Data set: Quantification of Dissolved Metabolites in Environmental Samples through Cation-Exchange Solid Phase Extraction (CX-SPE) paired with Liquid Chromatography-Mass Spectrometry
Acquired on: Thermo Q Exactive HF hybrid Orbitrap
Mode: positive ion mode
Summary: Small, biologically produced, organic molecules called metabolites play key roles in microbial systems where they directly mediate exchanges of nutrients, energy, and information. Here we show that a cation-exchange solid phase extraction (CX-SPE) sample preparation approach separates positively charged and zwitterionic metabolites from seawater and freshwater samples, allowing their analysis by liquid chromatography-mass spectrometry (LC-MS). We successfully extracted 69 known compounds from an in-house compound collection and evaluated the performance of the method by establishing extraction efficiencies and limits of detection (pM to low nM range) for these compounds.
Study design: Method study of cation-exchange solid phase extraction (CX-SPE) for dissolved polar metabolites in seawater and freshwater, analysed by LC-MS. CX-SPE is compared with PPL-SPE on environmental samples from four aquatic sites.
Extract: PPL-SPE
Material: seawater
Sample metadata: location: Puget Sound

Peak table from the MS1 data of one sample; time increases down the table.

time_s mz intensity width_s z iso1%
203 139.050 1.9e5 36 - -
203 386.181 2.2e4 23 - -
203 391.189 2.1e4 22 - -
203 318.155 2.0e4 9 - -
204 503.986 1.0e5 22 - -
204 150.112 6.0e4 17 - -
204 217.107 2.4e4 36 - -
204 250.107 2.3e4 27 - -
204 578.274 2.3e4 20 - -
204 261.121 2.3e4 24 - -
204 115.123 2.2e4 25 - -
204 163.086 2.0e4 7 - -
204 67.030 1.9e4 17 - -
205 198.185 3.0e4 272 - -
205 265.118 2.8e4 12 - -
205 158.118 2.1e4 17 - -
205 204.124 2.0e4 13 - -
205 289.176 2.0e4 8 - -
205 89.060 1.8e4 13 - -
206 281.186 3.4e4 80 - -
206 227.194 2.2e4 24 - -
206 108.045 2.1e4 8 - -
206 106.065 2.1e4 6 - -
207 240.179 8.4e4 44 - -
207 410.182 2.4e4 51 - -
207 382.200 2.1e4 8 - -
207 314.180 2.1e4 44 - -
207 130.061 1.8e4 16 - -
208 302.138 2.6e4 65 - -
208 288.144 2.2e4 7 - -
208 620.943 1.9e4 15 - -
209 150.077 4.4e4 33 - -
209 126.077 3.9e4 19 - -
209 295.129 2.5e4 26 - -
209 164.107 2.0e4 7 - -
210 168.065 5.4e4 22 - -
210 267.134 3.0e4 53 - -
210 615.261 2.9e4 51 - -
210 506.987 2.5e4 16 - -
210 252.049 2.4e4 14 - -
